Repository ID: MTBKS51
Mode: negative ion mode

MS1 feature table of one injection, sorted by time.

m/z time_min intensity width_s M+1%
172.870 11.30 1.5e1 4 -
189.868 11.30 7.5e0 5 -
101.938 11.31 1.8e1 7 -
135.903 11.31 8.6e0 5 -
114.935 11.32 1.4e1 3 -
125.882 11.32 1.2e1 3 -
173.879 11.33 1.9e1 9 -
112.989 11.33 1.3e1 11 -
102.953 11.34 2.9e1 6 -
265.153 11.34 8.1e0 2 -
134.988 11.36 1.2e1 7 -
136.896 11.37 1.1e1 6 -
200.866 11.37 1.3e1 3 -
297.165 11.38 2.4e1 6 -
162.988 11.38 2.0e1 5 -
145.936 11.38 1.9e1 5 -
128.931 11.39 7.5e0 12 -
135.909 11.40 9.1e0 7 -
173.874 11.41 2.4e1 5 -
127.937 11.43 1.1e1 5 -
187.984 11.43 9.5e0 4 -
266.148 11.43 8.1e0 5 -
134.895 11.44 1.5e1 3 -
113.932 11.44 1.0e1 8 -
143.989 11.44 8.1e0 5 -
137.012 11.45 3.3e1 10 -
699.376 11.46 1.2e1 6 -
187.853 11.46 9.1e0 5 -
171.934 11.46 6.1e0 4 -
653.363 11.47 1.6e1 7 -
174.863 11.47 1.4e1 5 -
114.938 11.48 1.7e1 5 -
118.931 11.48 1.3e1 14 -
911.357 11.48 6.1e0 7 -
145.932 11.48 1.7e1 9 -
137.015 11.49 2.9e1 3 -
173.940 11.49 6.1e0 5 -
117.929 11.51 3.6e1 4 -
272.793 11.51 1.7e1 6 -
265.158 11.52 3.4e1 5 -
206.980 11.52 2.2e1 5 -
559.316 11.52 1.6e1 6 -
174.871 11.52 1.4e1 4 -
103.922 11.52 1.4e1 5 -
112.987 11.52 1.0e1 3 -
102.951 11.53 3.4e1 10 -
206.976 11.54 2.2e1 5 -
101.935 11.54 1.8e1 3 -
277.204 11.54 7.5e0 5 -
145.929 11.56 1.4e1 3 -
178.978 11.56 1.1e1 5 -
137.011 11.57 3.1e1 5 -
174.875 11.57 1.5e1 5 -
200.862 11.57 1.3e1 5 -
654.369 11.57 7.1e0 6 -
559.334 11.58 1.0e1 4 -
198.872 11.58 9.1e0 7 -
485.295 11.59 1.9e1 3 -
265.150 11.60 4.2e1 9 -
118.928 11.60 1.6e1 5 -
136.903 11.60 7.1e0 4 -
216.859 11.61 1.5e1 4 -
103.926 11.63 1.6e1 5 -
352.850 11.63 7.1e0 9 -
143.989 11.63 6.1e0 6 -
169.880 11.63 5.2e0 3 -
113.928 11.64 9.4e0 7 -
144.929 11.65 3.0e1 2 -
172.871 11.65 1.5e1 11 -
103.922 11.66 1.4e1 3 -
145.933 11.67 1.8e1 12 -
173.875 11.68 1.6e1 9 -
200.865 11.68 1.5e1 4 -
117.932 11.69 3.9e1 47 -
206.976 11.69 2.3e1 5 -
200.859 11.69 1.4e1 6 -
128.931 11.70 8.1e0 4 -
171.942 11.71 6.1e0 3 -
100.936 11.72 4.5e1 4 -
187.861 11.72 9.8e0 3 -
118.998 11.72 8.7e0 11 -
311.178 11.72 8.1e0 4 -
162.980 11.73 1.2e1 5 -
183.023 11.74 1.3e1 7 -
134.902 11.75 2.0e1 5 -
101.936 11.75 1.3e1 6 -
137.013 11.75 3.3e1 29 -
144.929 11.80 3.5e1 6 -
505.266 11.80 3.2e1 5 -
114.939 11.80 2.4e1 6 -
199.856 11.80 1.7e1 4 -
311.174 11.80 1.3e1 6 -
187.859 11.80 1.1e1 4 -
187.987 11.81 6.1e0 4 -
178.981 11.81 1.1e1 7 -
119.926 11.83 6.1e0 5 -
171.879 11.83 5.6e0 7 -
199.852 11.84 1.9e1 5 -
172.873 11.84 1.4e1 4 -
134.989 11.86 1.5e1 6 -
123.909 11.86 6.1e0 4 -
174.875 11.87 2.1e1 7 -
476.198 11.87 9.1e0 5 -
126.933 11.87 6.1e0 4 -
145.934 11.88 2.3e1 7 -
146.944 11.88 1.5e1 5 -
265.153 11.90 3.9e1 18 -
173.873 11.90 1.3e1 4 -
142.934 11.90 6.6e0 4 -
112.990 11.91 1.2e1 7 -
118.936 11.91 1.2e1 6 -
217.862 11.91 1.0e1 5 -
218.881 11.92 9.1e0 5 -
125.879 11.92 6.1e0 5 -
713.204 11.92 6.1e0 6 -
101.931 11.93 1.5e1 7 -
113.926 11.93 7.1e0 5 -
114.938 11.94 1.9e1 6 -
169.876 11.94 6.1e0 3 -
127.930 11.96 9.6e0 3 -
146.946 11.97 1.4e1 5 -
340.864 11.99 6.1e0 4 -
285.794 12.01 8.2e0 4 -
103.923 12.01 8.1e0 9 -
171.933 12.02 8.4e0 3 -
162.984 12.03 1.6e1 21 -
173.875 12.03 1.6e1 9 -
126.942 12.03 5.5e0 7 -
113.932 12.04 1.3e1 5 -
136.896 12.05 9.2e0 4 -
200.865 12.06 1.9e1 6 -
272.803 12.06 1.8e1 3 -
837.506 12.06 5.1e0 9 -
297.157 12.07 1.1e1 5 -
217.863 12.07 8.1e0 4 -
118.929 12.08 1.1e1 3 -
714.168 12.08 7.1e0 6 -
486.291 12.09 7.1e0 4 -
135.902 12.09 7.1e0 6 -
174.874 12.10 1.9e1 5 -
178.980 12.10 1.2e1 2 -
206.977 12.11 2.0e1 5 -
485.293 12.12 2.0e1 8 -
311.176 12.12 1.9e1 5 -
171.930 12.12 5.6e0 5 -
146.938 12.13 1.6e1 4 -
183.867 12.13 6.8e0 4 -
114.943 12.13 2.0e1 3 -
118.932 12.14 1.9e1 5 -
112.985 12.14 1.1e1 5 -
311.183 12.15 1.7e1 4 -
143.995 12.15 8.1e0 4 -
144.925 12.18 4.2e1 29 -
109.943 12.19 5.1e0 3 -
742.492 12.20 1.2e1 3 -
199.855 12.21 2.0e1 7 -
206.973 12.22 2.2e1 3 -
125.932 12.24 4.6e1 32 -
101.935 12.24 1.6e1 6 -
112.989 12.24 1.1e1 10 -
114.938 12.25 2.4e1 8 -
134.894 12.25 1.7e1 3 -
127.933 12.25 1.3e1 4 -
217.864 12.25 6.1e0 4 -
445.243 12.26 2.5e1 7 -
109.939 12.26 6.1e0 5 -
126.930 12.27 9.1e0 5 -
162.991 12.30 1.2e1 4 -
189.855 12.30 6.7e0 5 -
145.931 12.31 1.6e1 6 -
135.908 12.34 6.1e0 5 -
101.934 12.35 1.4e1 3 -
103.925 12.35 1.1e1 5 -
311.174 12.36 3.0e1 14 -
206.974 12.36 1.9e1 5 -
174.875 12.37 2.0e1 11 -
136.898 12.38 9.1e0 6 -
126.934 12.38 7.5e0 4 -
137.012 12.40 3.1e1 13 -
172.869 12.40 1.5e1 10 -
742.471 12.41 1.1e1 6 -
145.935 12.41 1.6e1 7 -
200.864 12.41 1.1e1 5 -
118.933 12.42 1.8e1 8 -
216.854 12.42 1.1e1 5 -
190.926 12.44 1.1e1 8 -
102.951 12.45 3.0e1 6 -
445.238 12.45 2.3e1 4 -
137.012 12.46 2.8e1 10 -
134.991 12.46 1.1e1 10 -
206.974 12.47 2.0e1 17 -
162.990 12.47 1.4e1 5 -
126.931 12.47 8.1e0 9 -
142.935 12.47 7.1e0 4 -
113.925 12.47 6.1e0 4 -
117.932 12.48 4.4e1 38 -
272.793 12.48 1.4e1 4 -
199.859 12.49 2.8e1 3 -
114.939 12.49 2.6e1 15 -
101.937 12.49 1.6e1 3 -
